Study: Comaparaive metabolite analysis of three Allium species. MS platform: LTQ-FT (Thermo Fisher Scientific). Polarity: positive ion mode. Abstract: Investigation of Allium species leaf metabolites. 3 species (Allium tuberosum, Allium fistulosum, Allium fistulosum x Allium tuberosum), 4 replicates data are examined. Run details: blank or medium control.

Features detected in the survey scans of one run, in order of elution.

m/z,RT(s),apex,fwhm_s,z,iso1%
812.923,237,1.3e4,46,-,-
1116.560,237,1.1e4,19,-,-
1103.744,237,4.6e3,13,-,-
310.002,238,4.8e4,9,-,-
269.948,238,1.5e4,46,-,-
541.283,240,1.1e4,18,-,-
307.985,240,4.8e3,29,-,-
554.265,243,7.2e3,22,-,-
985.321,243,6.9e3,15,-,-
609.341,243,6.2e3,13,-,-
811.960,243,6.1e3,21,-,-
304.634,244,1.0e4,22,-,-
610.317,244,9.7e3,32,-,-
810.295,244,9.7e3,40,-,-
570.819,244,8.2e3,57,-,-
313.992,245,2.3e4,12,-,-
609.220,245,1.0e4,10,-,-
1360.706,245,6.7e3,21,-,-
310.006,247,9.9e3,24,-,-
810.484,247,9.8e3,24,2,78
540.939,248,5.9e3,18,-,-
311.987,248,4.8e3,22,-,-
548.271,250,1.1e4,26,-,-
378.040,250,5.4e3,7,-,-
810.775,251,6.9e3,21,-,-
309.993,253,2.7e4,16,-,-
1114.520,253,8.3e3,60,-,-
570.318,253,5.1e3,7,-,-
811.389,254,3.6e4,12,-,-
415.199,254,1.5e4,25,-,-
269.949,254,1.1e4,12,-,-
541.283,254,1.1e4,29,-,-
1217.603,254,9.5e3,75,-,-
1186.662,254,9.3e3,29,-,-
1123.721,254,8.3e3,9,-,-
553.932,256,1.8e4,16,-,-
1147.087,256,9.5e3,12,-,-
610.245,256,6.6e3,16,-,-
829.876,257,1.2e4,16,-,-
818.398,257,9.6e3,103,-,-
1495.677,257,8.7e3,10,-,-
307.989,257,7.3e3,71,-,-
822.418,257,6.2e3,28,-,-
811.592,257,4.1e3,10,-,-
609.220,259,1.1e4,13,-,-
553.589,259,7.4e3,6,-,-
811.476,259,5.4e3,19,-,-
267.951,260,5.1e4,24,-,-
236.184,262,4.6e4,24,-,-
379.039,262,1.5e4,16,-,-
376.045,262,5.0e3,15,-,-
821.409,266,1.8e4,144,-,-
378.040,266,6.4e3,22,-,-
539.612,269,9.8e3,23,-,-
1186.652,272,1.8e4,13,-,-
311.998,272,1.7e4,9,-,-
608.269,272,9.1e3,48,-,-
810.271,273,6.3e3,31,-,-
1102.670,275,1.7e4,103,-,-
1335.873,275,1.0e4,15,-,-
1217.599,275,8.3e3,12,-,-
812.996,275,7.8e3,25,-,-
1125.653,275,5.0e3,15,-,-
309.009,275,4.3e3,10,-,-
1118.690,276,5.8e3,23,-,-
810.797,276,5.0e3,9,-,-
269.948,278,9.3e3,12,-,-
810.982,279,6.6e3,13,-,-
548.604,281,7.3e3,15,-,-
1080.191,281,5.5e3,9,-,-
610.317,282,5.9e3,29,-,-
834.912,284,1.0e4,15,-,-
829.857,284,6.8e3,12,-,-
1124.720,284,5.7e3,13,-,-
1140.621,285,6.6e3,32,-,-
810.821,287,5.4e3,6,-,-
311.990,288,1.2e4,15,-,-
376.032,288,6.9e3,21,-,-
1361.710,290,7.1e3,47,-,-
829.875,292,1.7e4,20,-,-
821.899,292,1.6e4,10,-,-
1103.674,292,8.6e3,57,-,-
609.328,292,4.8e3,9,-,-
984.316,294,1.7e4,192,-,-
1116.558,294,1.1e4,13,-,-
609.210,294,9.0e3,26,-,-
829.342,294,6.4e3,10,-,-
310.995,294,5.3e3,13,-,-
267.951,295,3.5e4,4,-,-
1217.597,295,9.4e3,9,-,-
415.197,295,9.4e3,12,-,-
810.795,297,6.3e3,9,-,-
540.947,298,2.3e4,23,-,-
1080.223,298,1.7e4,18,-,-
1141.663,300,1.4e4,104,-,-
1361.209,300,8.7e3,18,-,-
609.312,301,2.7e4,61,-,-
609.231,301,2.5e4,7,-,-
415.449,301,2.1e4,28,-,-
553.931,301,2.1e4,34,-,-
